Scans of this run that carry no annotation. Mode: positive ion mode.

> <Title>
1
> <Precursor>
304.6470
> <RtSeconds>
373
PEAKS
104.107: 69
113.998: 25
119.086: 22
125.003: 22
136.933: 46
145.100: 22
158.036: 41
184.076: 100
192.957: 38
196.952: 22
210.968: 96
211.920: 26
217.992: 26
222.018: 24
228.980: 23
240.033: 28
240.099: 71
254.991: 33
266.113: 28
273.119: 22
281.116: 24
299.120: 22

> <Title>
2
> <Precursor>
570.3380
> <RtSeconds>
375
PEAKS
98.987: 5
104.108: 28
107.090: 5
119.085: 5
173.024: 5
181.126: 3
184.075: 100
184.106: 3
185.077: 14
258.108: 4
262.173: 3
289.110: 3
313.251: 6
320.078: 3
324.193: 3
387.291: 20
388.297: 3
405.650: 3
552.340: 9
553.344: 10
567.283: 4
567.411: 3

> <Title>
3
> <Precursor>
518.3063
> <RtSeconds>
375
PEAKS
104.108: 72
146.982: 24
176.991: 7
184.066: 4
187.146: 4
221.017: 4
240.096: 4
243.932: 4
257.255: 4
267.107: 4
304.080: 4
313.272: 28
314.283: 5
319.203: 4
335.266: 4
360.895: 5
415.219: 4
452.792: 4
459.248: 100
460.253: 38
461.253: 8
478.337: 7

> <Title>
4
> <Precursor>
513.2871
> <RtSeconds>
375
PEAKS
104.107: 100
121.099: 40
166.030: 33
173.133: 35
184.076: 56
205.164: 37
223.021: 34
251.086: 50
311.134: 34
313.282: 37
314.068: 33
334.948: 38
357.173: 36
365.107: 37
372.146: 33
423.232: 40
428.184: 39
429.359: 40
449.288: 43
453.287: 91
454.291: 83
459.247: 52

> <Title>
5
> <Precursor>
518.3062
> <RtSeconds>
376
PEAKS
104.107: 68
125.079: 8
146.983: 21
165.000: 8
184.072: 8
203.042: 9
203.111: 8
280.099: 8
313.273: 18
321.140: 8
334.187: 9
349.158: 8
376.184: 12
383.226: 8
415.237: 8
433.840: 9
442.497: 11
459.145: 10
459.248: 100
460.256: 18
479.288: 9
516.404: 8

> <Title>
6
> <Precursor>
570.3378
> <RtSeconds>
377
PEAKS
104.109: 72
105.112: 13
125.000: 18
133.103: 12
134.104: 13
149.096: 12
169.098: 12
170.109: 12
171.029: 12
184.075: 100
185.076: 15
193.122: 12
208.119: 12
226.955: 19
261.037: 12
309.167: 13
387.287: 26
409.221: 12
465.241: 12
481.155: 13
509.268: 24
552.384: 13

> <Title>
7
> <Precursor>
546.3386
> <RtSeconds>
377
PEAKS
104.108: 57
129.061: 8
146.978: 9
181.132: 8
184.074: 100
215.057: 9
225.131: 9
274.119: 8
296.123: 11
306.207: 8
307.235: 8
317.174: 11
331.189: 9
363.295: 12
365.221: 10
413.241: 10
424.178: 9
459.247: 9
470.847: 8
485.109: 8
528.325: 9
544.355: 10

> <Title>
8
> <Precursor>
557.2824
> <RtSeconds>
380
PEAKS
95.087: 13
109.028: 8
109.103: 12
113.922: 6
123.116: 10
127.158: 6
137.136: 9
141.162: 7
191.007: 6
221.231: 10
239.238: 58
240.240: 20
243.245: 7
257.248: 14
258.249: 8
269.144: 8
282.048: 6
313.272: 100
314.280: 24
314.336: 6
325.079: 7
339.165: 8

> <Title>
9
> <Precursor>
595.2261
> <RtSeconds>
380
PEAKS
98.975: 44
104.108: 47
151.008: 38
182.127: 51
194.999: 37
201.003: 45
207.998: 37
263.154: 40
264.967: 66
282.982: 69
283.978: 41
295.196: 38
300.991: 100
357.015: 44
363.842: 47
369.230: 95
370.240: 42
375.028: 69
491.332: 39
507.211: 38
521.064: 41
535.227: 43

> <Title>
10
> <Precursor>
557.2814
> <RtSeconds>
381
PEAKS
93.072: 15
100.111: 13
104.107: 15
109.104: 25
111.118: 19
124.122: 15
137.138: 12
151.146: 14
173.160: 12
210.015: 15
239.237: 100
240.242: 32
257.246: 21
275.257: 14
313.276: 68
314.275: 40
325.158: 13
338.652: 12
395.141: 18
419.319: 14
435.197: 12
476.231: 12

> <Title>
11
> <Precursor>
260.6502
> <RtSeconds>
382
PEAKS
104.111: 39
112.991: 26
118.921: 32
133.053: 9
136.932: 100
136.996: 8
139.032: 8
148.034: 9
154.942: 26
162.948: 15
164.963: 8
172.955: 8
179.974: 9
180.958: 21
184.077: 25
192.964: 32
198.970: 8
200.930: 8
210.972: 25
216.975: 8
236.978: 8
240.040: 14

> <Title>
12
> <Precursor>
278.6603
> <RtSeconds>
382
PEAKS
104.106: 33
104.918: 11
118.918: 18
136.932: 100
148.041: 12
152.034: 11
154.944: 32
158.038: 16
161.970: 11
162.948: 24
169.049: 12
172.952: 37
180.957: 13
184.074: 21
192.958: 75
193.981: 12
210.970: 42
228.978: 44
229.005: 13
236.981: 12
246.993: 20
263.002: 12

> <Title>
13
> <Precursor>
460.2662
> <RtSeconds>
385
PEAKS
120.967: 16
136.049: 4
145.999: 20
153.101: 5
176.994: 55
177.996: 4
192.962: 4
195.005: 18
225.038: 4
235.126: 4
252.912: 4
255.097: 4
267.290: 6
284.299: 4
285.114: 4
337.271: 13
379.084: 4
399.233: 4
417.238: 100
418.240: 22
419.241: 12
420.250: 5

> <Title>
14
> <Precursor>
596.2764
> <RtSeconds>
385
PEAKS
121.105: 6
182.994: 6
185.134: 6
189.995: 6
208.000: 100
209.001: 10
210.004: 9
246.965: 9
264.974: 7
271.982: 6
273.102: 6
282.980: 17
284.976: 6
300.988: 10
389.304: 37
390.308: 16
411.290: 8
412.286: 6
494.230: 6
535.226: 7
535.279: 11
577.234: 7

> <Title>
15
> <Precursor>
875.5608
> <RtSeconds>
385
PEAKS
229.123: 15
239.233: 16
249.078: 17
301.216: 20
303.171: 25
329.265: 20
340.199: 15
353.269: 17
389.309: 16
402.182: 15
415.205: 16
438.295: 100
438.366: 15
438.821: 14
439.303: 41
440.302: 15
510.043: 16
525.361: 16
561.232: 22
579.243: 23
737.239: 15
819.148: 22

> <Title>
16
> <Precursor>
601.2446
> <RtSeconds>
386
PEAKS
155.030: 80
172.048: 55
221.141: 58
222.143: 56
235.132: 56
236.134: 55
289.087: 95
313.268: 60
314.280: 70
320.944: 60
322.129: 63
359.136: 70
359.256: 72
363.249: 64
393.262: 94
419.254: 59
459.320: 58
467.378: 59
483.297: 68
545.201: 64
599.248: 100
599.344: 56

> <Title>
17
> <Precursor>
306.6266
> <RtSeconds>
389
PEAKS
106.052: 22
109.099: 27
112.987: 24
118.920: 25
121.101: 29
136.931: 77
147.118: 16
153.030: 16
154.943: 52
172.953: 22
174.947: 32
184.076: 23
192.958: 66
195.966: 18
210.966: 100
211.967: 23
216.985: 18
228.980: 33
240.102: 18
246.103: 15
249.110: 17
267.994: 33

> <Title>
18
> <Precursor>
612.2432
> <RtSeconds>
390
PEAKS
91.056: 9
109.101: 8
179.182: 8
180.920: 7
184.078: 9
195.108: 9
208.001: 9
263.120: 8
266.142: 7
313.218: 8
335.156: 8
337.102: 7
359.094: 8
371.225: 10
381.090: 8
455.217: 8
483.209: 7
507.221: 100
508.222: 34
525.226: 42
526.233: 13
551.365: 8

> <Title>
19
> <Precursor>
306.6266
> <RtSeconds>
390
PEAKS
93.066: 25
96.092: 15
107.084: 27
121.102: 27
123.116: 27
130.998: 14
136.932: 100
139.006: 16
154.944: 43
172.951: 21
176.060: 16
179.043: 14
182.030: 14
192.958: 82
207.955: 15
209.059: 15
210.969: 39
218.206: 14
228.979: 33
229.981: 22
285.995: 22
293.049: 17

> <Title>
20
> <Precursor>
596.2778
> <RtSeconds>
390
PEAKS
104.105: 5
120.965: 12
158.106: 4
176.996: 5
195.006: 7
207.999: 34
208.997: 6
249.119: 4
282.036: 6
389.307: 24
390.309: 8
411.284: 6
429.300: 5
491.254: 34
492.266: 4
505.198: 5
509.263: 100
510.269: 27
511.283: 6
526.228: 5
535.280: 6
536.283: 4

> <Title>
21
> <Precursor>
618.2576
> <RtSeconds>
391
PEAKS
101.063: 15
163.153: 18
264.136: 16
269.147: 17
277.216: 18
313.293: 19
316.273: 16
351.218: 17
371.263: 17
378.860: 16
423.142: 20
459.213: 15
509.315: 16
513.232: 86
515.726: 16
527.014: 22
531.245: 100
532.247: 33
533.267: 19
547.317: 17
547.759: 20
574.258: 15

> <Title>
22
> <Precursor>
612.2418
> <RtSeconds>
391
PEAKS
104.112: 19
222.131: 16
264.133: 13
283.034: 13
311.113: 13
319.146: 13
325.237: 12
371.221: 13
392.085: 13
394.307: 13
402.893: 14
439.167: 13
450.749: 15
467.176: 15
495.717: 14
507.220: 94
508.226: 63
509.219: 14
525.225: 100
552.291: 13
592.131: 12
596.240: 13

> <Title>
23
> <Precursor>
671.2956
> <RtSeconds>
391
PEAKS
195.002: 29
198.116: 29
261.153: 30
265.004: 62
270.952: 30
283.022: 100
313.155: 29
322.147: 32
335.225: 30
338.007: 29
355.010: 29
357.069: 30
371.214: 46
390.302: 31
398.905: 32
434.371: 29
491.257: 59
492.267: 53
509.257: 30
510.250: 47
525.320: 37
653.301: 47

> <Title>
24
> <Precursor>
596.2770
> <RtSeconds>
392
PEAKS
104.108: 10
110.024: 9
120.965: 23
176.992: 8
195.005: 15
207.998: 32
208.998: 8
282.038: 8
389.309: 18
390.309: 8
408.268: 6
411.280: 13
429.294: 9
491.248: 15
492.253: 18
493.265: 7
506.208: 7
509.263: 100
510.267: 28
511.268: 10
525.243: 10
535.276: 7

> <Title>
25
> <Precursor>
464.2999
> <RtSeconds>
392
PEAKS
95.086: 13
109.101: 13
112.115: 13
135.076: 13
136.933: 16
144.028: 13
149.133: 14
155.012: 21
196.205: 13
226.959: 13
292.300: 100
293.299: 15
295.144: 14
307.201: 13
310.314: 20
311.318: 14
312.311: 13
363.057: 17
405.258: 13
407.239: 14
411.697: 14
446.332: 14

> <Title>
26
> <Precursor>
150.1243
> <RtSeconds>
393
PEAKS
107.074: 8
118.066: 3
119.070: 3
120.082: 17
121.080: 3
134.097: 58
135.105: 100
136.108: 16

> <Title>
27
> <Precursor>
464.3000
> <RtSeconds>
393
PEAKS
111.043: 14
123.078: 14
136.024: 16
149.097: 15
155.023: 18
165.170: 16
211.035: 15
222.897: 14
227.148: 15
237.151: 16
252.052: 15
279.035: 15
283.852: 19
292.303: 100
293.300: 25
310.315: 15
331.204: 18
365.172: 14
375.262: 14
401.307: 16
445.315: 14
461.350: 15

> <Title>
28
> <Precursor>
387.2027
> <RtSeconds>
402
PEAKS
105.071: 12
123.044: 14
131.085: 10
133.067: 16
137.131: 11
162.097: 11
175.145: 16
181.089: 15
185.023: 16
188.928: 13
194.161: 13
200.980: 13
233.895: 13
238.126: 10
253.142: 12
289.885: 15
299.123: 33
320.879: 12
324.326: 100
325.331: 15
325.342: 18
385.242: 11

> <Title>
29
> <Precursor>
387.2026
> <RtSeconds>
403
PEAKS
103.986: 10
106.042: 9
115.053: 10
123.012: 12
124.993: 11
172.942: 12
214.055: 12
215.078: 9
218.154: 11
246.984: 14
258.916: 10
261.140: 11
271.133: 15
271.154: 10
273.882: 10
275.129: 10
299.127: 16
312.177: 10
324.327: 100
325.328: 26
326.340: 12
347.068: 9

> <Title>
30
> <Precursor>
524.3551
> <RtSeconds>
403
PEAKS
107.969: 11
123.042: 10
139.070: 11
151.140: 12
158.101: 11
184.074: 100
184.098: 14
186.077: 14
207.150: 11
262.918: 11
263.092: 11
268.312: 13
291.987: 11
293.134: 11
299.923: 12
309.192: 10
322.876: 13
335.138: 11
341.302: 13
363.254: 10
377.331: 11
506.360: 13

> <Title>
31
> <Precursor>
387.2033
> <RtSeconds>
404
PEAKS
95.056: 12
101.059: 8
113.059: 12
152.954: 8
157.022: 10
159.043: 11
190.057: 7
211.058: 7
229.002: 9
235.997: 7
264.065: 12
296.116: 8
299.120: 8
300.140: 7
324.327: 100
325.333: 17
326.336: 10
327.952: 7
331.878: 7
340.860: 9
341.187: 10
370.133: 11

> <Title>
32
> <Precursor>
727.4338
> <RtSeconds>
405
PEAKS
150.068: 72
181.086: 65
199.033: 81
221.014: 82
241.192: 69
255.154: 100
307.145: 68
336.137: 70
351.282: 59
357.181: 82
363.175: 66
371.156: 59
383.160: 54
421.229: 65
429.248: 57
439.142: 72
440.148: 61
468.243: 78
526.082: 72
540.333: 61
544.258: 86
617.121: 59

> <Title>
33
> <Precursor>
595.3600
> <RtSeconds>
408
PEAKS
107.967: 69
149.026: 82
173.107: 85
179.067: 69
179.099: 65
221.047: 98
235.141: 66
262.925: 65
271.913: 100
291.229: 75
308.202: 69
309.157: 78
320.185: 71
326.163: 74
326.900: 68
376.883: 85
397.201: 92
447.889: 65
464.894: 85
537.283: 86
592.434: 86
593.433: 71

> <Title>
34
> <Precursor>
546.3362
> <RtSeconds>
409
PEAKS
104.107: 36
105.112: 9
115.076: 9
129.986: 8
146.987: 18
171.042: 8
184.075: 9
204.034: 9
251.127: 9
268.182: 8
271.313: 8
275.172: 8
308.157: 9
341.304: 42
406.821: 9
432.871: 9
443.254: 9
444.324: 9
461.260: 8
473.280: 9
487.280: 100
488.283: 36

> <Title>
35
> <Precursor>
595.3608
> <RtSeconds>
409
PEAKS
115.074: 74
132.107: 51
207.993: 47
249.188: 64
255.170: 64
267.116: 48
270.314: 51
277.100: 55
299.055: 60
315.208: 69
319.100: 47
335.178: 55
345.228: 52
369.215: 48
389.313: 52
398.909: 56
417.333: 49
457.168: 56
483.879: 61
484.882: 48
575.164: 71
593.391: 100

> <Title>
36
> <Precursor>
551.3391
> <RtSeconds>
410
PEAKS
115.960: 13
125.001: 39
129.059: 12
184.074: 100
205.021: 18
207.104: 14
223.069: 15
235.942: 13
321.237: 15
361.202: 14
368.867: 14
375.247: 14
378.252: 14
381.301: 14
407.244: 14
421.282: 13
441.314: 19
451.997: 13
461.259: 13
467.262: 13
515.230: 13
520.409: 13

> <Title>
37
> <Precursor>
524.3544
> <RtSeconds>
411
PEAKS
104.107: 9
105.107: 13
137.043: 11
155.011: 15
173.079: 8
181.089: 9
184.074: 100
186.078: 17
197.126: 10
199.148: 10
203.100: 9
223.105: 10
254.148: 9
258.107: 11
270.321: 10
279.184: 11
301.179: 10
330.180: 8
341.307: 37
506.361: 18
516.573: 32
522.378: 14

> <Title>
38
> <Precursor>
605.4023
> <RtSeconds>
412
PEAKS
93.065: 13
125.002: 14
184.074: 100
185.080: 12
191.082: 12
223.102: 12
257.107: 16
260.890: 16
270.318: 12
291.257: 14
307.972: 11
319.196: 13
330.914: 16
334.909: 14
355.209: 15
462.838: 12
484.208: 12
505.304: 14
510.804: 14
514.232: 15
526.202: 13
545.336: 12

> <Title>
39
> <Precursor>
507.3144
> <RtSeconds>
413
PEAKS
98.983: 81
123.078: 90
127.111: 71
135.000: 71
177.163: 100
179.108: 74
193.090: 70
195.103: 78
207.107: 70
209.076: 84
223.087: 87
229.989: 72
272.134: 75
305.202: 80
317.244: 94
345.277: 84
394.265: 72
401.298: 97
401.354: 71
446.257: 83
449.378: 75
493.028: 81

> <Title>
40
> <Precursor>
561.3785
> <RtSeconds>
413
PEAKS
108.085: 49
120.089: 48
143.084: 50
190.093: 58
195.013: 76
275.166: 51
291.117: 46
299.083: 62
321.123: 60
334.887: 62
348.074: 48
363.226: 48
365.306: 100
389.300: 58
391.275: 49
392.327: 58
407.168: 57
417.224: 46
470.136: 68
487.867: 61
503.329: 49
505.421: 68

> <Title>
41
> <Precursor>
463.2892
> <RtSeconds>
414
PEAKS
111.114: 33
137.094: 31
155.016: 35
170.096: 33
199.151: 40
210.033: 35
223.164: 30
250.137: 30
278.075: 35
294.316: 100
302.894: 28
303.147: 34
312.332: 42
334.191: 28
349.170: 34
349.281: 31
352.185: 29
377.200: 39
396.036: 39
402.270: 28
444.312: 31
461.310: 28

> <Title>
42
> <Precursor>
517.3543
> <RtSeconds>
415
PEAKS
104.107: 100
107.084: 42
132.103: 74
138.964: 34
153.089: 28
161.095: 40
217.103: 36
237.102: 25
252.156: 29
257.094: 34
301.866: 40
323.187: 24
341.316: 43
367.168: 33
371.171: 30
400.186: 28
405.282: 37
433.240: 34
445.315: 24
459.294: 36
470.882: 31
515.330: 29

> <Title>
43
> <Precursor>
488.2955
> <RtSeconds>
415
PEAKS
146.000: 12
176.993: 100
177.990: 9
178.997: 18
179.107: 10
195.006: 28
220.042: 10
228.975: 13
261.706: 11
331.229: 11
333.064: 9
346.960: 12
365.304: 12
366.316: 11
383.140: 10
427.254: 29
427.312: 12
445.269: 94
445.328: 13
445.361: 11
446.271: 50
447.274: 11

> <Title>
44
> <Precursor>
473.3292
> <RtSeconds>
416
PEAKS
149.048: 63
149.133: 93
152.039: 59
157.154: 100
200.062: 66
209.082: 89
222.947: 70
224.066: 84
235.138: 66
251.051: 73
251.123: 63
261.137: 65
264.065: 62
271.126: 92
283.185: 66
295.113: 68
313.123: 59
334.890: 70
370.152: 69
407.170: 77
417.853: 72
425.196: 77

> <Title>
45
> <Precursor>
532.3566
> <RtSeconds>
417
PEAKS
98.105: 8
104.109: 50
123.042: 8
134.986: 6
146.975: 15
164.991: 7
277.166: 6
289.300: 6
293.209: 8
309.122: 9
383.136: 8
399.652: 9
411.297: 6
429.261: 6
431.237: 7
442.192: 7
444.903: 6
455.324: 6
473.299: 100
474.302: 49
475.303: 7
532.359: 7

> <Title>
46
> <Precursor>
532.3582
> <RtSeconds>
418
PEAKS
104.107: 64
146.980: 14
186.137: 11
201.088: 11
217.989: 10
240.932: 10
282.907: 12
303.126: 10
324.960: 11
333.130: 10
341.305: 13
405.314: 12
419.177: 14
433.298: 11
457.828: 10
473.200: 10
473.303: 100
474.305: 29
488.310: 10
511.289: 10
515.374: 10
530.281: 11

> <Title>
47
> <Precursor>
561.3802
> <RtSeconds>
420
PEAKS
104.104: 53
158.963: 59
163.112: 49
175.103: 58
176.993: 69
184.077: 58
195.007: 100
220.933: 54
224.138: 59
285.192: 50
288.917: 58
323.191: 52
325.179: 52
333.206: 62
341.162: 57
365.306: 56
375.208: 47
375.266: 61
385.079: 76
439.130: 54
510.331: 51
541.240: 59

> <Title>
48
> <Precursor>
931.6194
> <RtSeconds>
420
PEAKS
158.970: 12
226.947: 14
375.270: 17
393.229: 10
410.180: 10
449.331: 9
450.483: 11
466.226: 9
466.333: 100
466.383: 12
467.337: 12
510.304: 12
532.414: 11
533.476: 12
582.293: 10
659.159: 9
687.827: 9
697.207: 12
748.000: 17
792.955: 12
803.667: 17
871.701: 12

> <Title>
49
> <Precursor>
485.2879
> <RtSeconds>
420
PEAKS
104.110: 5
123.078: 5
146.000: 6
158.978: 5
176.988: 11
237.224: 4
239.135: 5
269.115: 5
287.121: 4
289.926: 5
329.749: 5
336.184: 6
350.898: 5
364.960: 9
392.685: 5
403.145: 5
413.221: 5
427.266: 5
445.185: 7
445.268: 100
446.279: 9
449.993: 6

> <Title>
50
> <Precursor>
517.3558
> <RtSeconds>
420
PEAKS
104.110: 75
108.052: 76
109.101: 93
132.088: 56
132.111: 90
150.964: 77
163.112: 69
177.168: 86
184.977: 59
218.133: 100
226.911: 75
280.903: 63
282.078: 79
287.063: 90
315.085: 61
319.157: 82
337.880: 86
341.239: 84
374.160: 76
376.111: 62
377.215: 63
515.365: 70

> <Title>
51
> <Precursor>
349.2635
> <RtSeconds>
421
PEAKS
105.071: 6
109.066: 9
110.068: 3
119.088: 4
123.082: 18
137.089: 3
145.102: 3
147.021: 3
147.123: 5
149.102: 3
159.124: 3
165.134: 4
167.153: 3
177.170: 4
179.144: 100
180.148: 12
193.158: 6
275.198: 3
289.258: 4
293.208: 4
331.277: 3

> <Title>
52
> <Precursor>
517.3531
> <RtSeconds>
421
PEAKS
133.090: 72
171.037: 86
197.078: 73
209.059: 73
266.902: 72
291.229: 64
297.237: 66
335.185: 78
355.156: 75
356.159: 62
358.216: 75
377.169: 75
403.285: 100
413.322: 64
415.218: 70
429.211: 69
458.327: 67
459.252: 89
471.345: 66
475.363: 67
514.232: 83
515.396: 66

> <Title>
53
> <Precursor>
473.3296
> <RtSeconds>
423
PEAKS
123.042: 51
124.084: 50
137.138: 57
140.066: 41
163.104: 48
217.058: 43
219.116: 44
219.941: 50
230.927: 48
255.055: 46
297.851: 43
316.113: 42
346.742: 49
366.222: 44
371.156: 45
383.245: 59
387.151: 45
387.231: 100
393.249: 44
394.813: 49
406.143: 44
455.206: 58

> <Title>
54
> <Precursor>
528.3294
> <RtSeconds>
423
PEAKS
106.064: 49
107.063: 13
124.077: 100
125.002: 14
125.079: 25
168.072: 13
181.029: 48
185.080: 14
186.028: 13
195.063: 14
204.044: 68
205.044: 13
217.193: 13
227.139: 14
260.068: 28
279.124: 14
303.223: 15
371.251: 13
396.135: 14
441.225: 13
485.206: 13
525.347: 21

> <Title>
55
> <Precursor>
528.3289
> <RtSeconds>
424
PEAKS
106.065: 100
107.068: 49
124.077: 81
125.002: 43
181.028: 56
186.030: 17
204.043: 67
205.046: 30
221.135: 17
260.076: 50
271.113: 24
303.122: 23
321.172: 18
323.698: 22
335.214: 19
353.182: 18
355.220: 17
445.218: 18
473.296: 18
525.844: 36
526.287: 23
526.351: 19

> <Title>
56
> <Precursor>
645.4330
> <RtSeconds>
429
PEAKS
104.108: 75
106.065: 34
132.105: 100
161.060: 31
165.116: 29
178.109: 40
253.146: 42
281.116: 32
289.215: 34
297.257: 29
311.253: 38
313.152: 36
315.254: 29
319.239: 31
365.165: 34
383.203: 39
414.877: 29
475.041: 35
485.307: 34
544.169: 33
559.385: 32
589.200: 31

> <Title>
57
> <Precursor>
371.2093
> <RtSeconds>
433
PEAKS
105.071: 20
119.090: 15
121.024: 15
128.060: 15
128.958: 14
135.118: 17
166.069: 19
173.144: 14
177.092: 14
179.070: 14
189.147: 17
199.106: 15
213.124: 17
245.116: 100
246.121: 21
259.051: 14
281.891: 14
281.991: 20
295.172: 21
324.327: 18
352.144: 15
352.884: 14

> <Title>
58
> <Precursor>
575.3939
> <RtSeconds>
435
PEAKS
165.057: 65
185.096: 90
220.940: 66
252.902: 72
263.176: 86
268.883: 72
279.114: 77
295.120: 82
353.223: 61
372.848: 62
379.189: 62
381.230: 61
389.314: 100
394.208: 80
402.294: 63
425.286: 99
434.923: 70
473.373: 62
484.128: 62
490.326: 70
572.375: 70
573.385: 62

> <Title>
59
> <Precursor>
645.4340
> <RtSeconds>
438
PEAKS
99.004: 67
104.107: 67
123.082: 72
184.072: 77
199.143: 78
223.132: 72
241.087: 84
288.927: 100
304.913: 68
311.151: 77
319.224: 67
353.206: 83
371.179: 71
374.276: 74
383.148: 74
421.270: 67
423.818: 85
443.180: 85
499.206: 71
588.162: 78
609.172: 83
643.415: 68

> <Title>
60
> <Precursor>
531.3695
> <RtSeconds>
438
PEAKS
161.098: 68
177.015: 95
228.984: 73
240.911: 88
277.139: 75
289.208: 92
295.154: 76
313.198: 64
330.928: 76
331.233: 76
333.210: 100
342.272: 69
367.201: 69
397.808: 68
411.988: 68
445.260: 78
454.946: 97
471.392: 86
474.365: 81
485.351: 75
528.404: 90
529.355: 83

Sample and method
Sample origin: Acropora yongei
Acquired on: maXis
Study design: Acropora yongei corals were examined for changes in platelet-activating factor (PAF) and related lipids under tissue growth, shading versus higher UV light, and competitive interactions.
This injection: extract: 70% methanol; material: coral tissue extract; method: C18 UPLC, positive ESI, maXis Q-TOF
Study: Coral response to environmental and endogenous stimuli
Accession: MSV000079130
